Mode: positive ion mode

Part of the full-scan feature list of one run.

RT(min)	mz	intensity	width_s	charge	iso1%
11.73	454.286	5.1e0	5	-	-
11.75	143.962	3.0e1	4	-	-
11.75	471.243	5.1e0	6	-	-
11.75	111.981	1.7e1	5	-	-
11.75	159.971	1.3e1	5	-	-
11.75	195.990	5.0e0	4	-	-
11.75	183.983	3.0e0	6	-	-
11.76	115.964	2.2e1	7	-	-
11.76	109.022	4.1e0	4	-	-
11.76	896.751	3.0e0	3	-	-
11.77	415.311	4.1e0	4	-	-
11.78	154.989	2.0e1	3	-	-
11.78	254.919	5.1e0	5	-	-
11.78	114.023	4.1e0	4	-	-
11.78	109.017	3.0e0	5	-	-
11.79	130.963	1.8e1	3	-	-
11.79	102.089	4.1e0	3	-	-
11.79	282.229	3.0e0	4	-	-
11.80	455.376	5.1e0	3	-	-
11.80	182.970	3.4e1	8	-	-
11.80	137.962	8.1e0	4	-	-
11.81	143.965	2.8e1	2	-	-
11.81	140.998	2.1e1	8	-	-
11.81	113.016	1.8e1	6	-	-
11.81	223.989	1.3e1	5	-	-
11.81	478.294	7.1e0	4	-	-
11.81	350.155	3.6e0	3	-	-
11.82	137.962	8.1e0	4	-	-
11.82	102.028	4.1e0	7	-	-
11.83	573.435	5.1e0	3	-	-
11.84	522.277	1.9e1	5	-	-
11.84	124.961	8.1e0	4	-	-
11.84	616.462	7.1e0	7	-	-
11.84	160.976	4.1e0	4	-	-
11.85	159.969	1.2e1	8	-	-
11.85	176.964	5.1e0	3	-	-
11.85	182.194	5.1e0	6	-	-
11.85	149.022	3.0e0	5	-	-
11.85	112.454	3.0e0	4	-	-
11.86	528.402	3.5e1	3	-	-
11.86	101.511	9.7e0	6	-	-
11.86	111.120	3.0e0	4	-	-
11.86	229.149	3.0e0	4	-	-
11.86	182.963	2.7e1	5	-	-
11.86	496.343	2.0e1	4	-	-
11.86	111.984	1.8e1	6	-	-
11.86	533.364	1.0e1	5	-	-
11.86	586.464	6.1e0	4	-	-
11.87	128.952	2.8e1	10	-	-
11.87	145.962	1.3e1	5	-	-
11.87	109.016	3.2e0	5	-	-
11.88	140.993	2.3e1	7	-	-
11.88	115.971	2.1e1	8	-	-
11.88	156.992	1.1e1	8	-	-
11.88	199.991	6.3e0	6	-	-
11.89	184.988	4.3e1	9	-	-
11.89	522.288	2.1e1	6	-	-
11.89	115.966	2.0e1	4	-	-
11.89	114.017	5.1e0	5	-	-
11.90	101.013	9.1e0	5	-	-
11.91	279.233	2.4e1	5	-	-
11.91	243.881	1.7e1	3	-	-
11.91	156.953	3.0e0	3	-	-
11.91	279.240	2.9e1	5	-	-
11.91	110.525	1.0e1	2	-	-
11.91	112.959	8.1e0	6	-	-
11.92	468.388	1.9e1	9	-	-
11.92	542.411	1.1e1	6	-	-
11.93	489.347	2.3e1	4	-	-
11.94	423.336	2.9e1	8	-	-
11.94	579.292	2.4e1	4	-	-
11.94	145.956	1.5e1	4	-	-
11.94	496.332	1.3e1	3	-	-
11.94	126.969	5.1e0	4	-	-
11.95	424.360	3.0e1	3	-	-
11.95	358.264	2.6e1	5	-	-
11.95	110.520	7.1e0	3	-	-
11.95	556.428	7.1e0	3	-	-
11.96	445.310	4.3e1	8	-	-
11.96	423.329	3.1e1	5	-	-
11.97	459.326	1.2e1	5	-	-
11.97	102.130	4.1e0	6	-	-
11.97	454.383	3.4e1	5	-	-
11.98	113.015	1.8e1	5	-	-
11.98	169.981	9.5e0	4	-	-
11.99	542.429	1.4e1	4	-	-
11.99	159.965	7.1e0	4	-	-
11.99	482.416	5.1e0	3	-	-
12.00	446.321	1.5e1	4	-	-
12.00	124.958	8.1e0	3	-	-
12.00	187.991	4.1e0	4	-	-
12.01	158.004	1.7e1	5	-	-
12.01	437.365	1.1e1	5	-	-
12.01	144.983	1.0e1	4	-	-
12.02	313.238	3.5e1	6	-	-
12.02	336.291	3.2e1	4	-	-
12.02	371.277	2.4e1	6	-	-
12.02	156.992	9.1e0	3	-	-
12.04	165.988	2.3e1	8	-	-
12.05	130.966	2.2e1	6	-	-
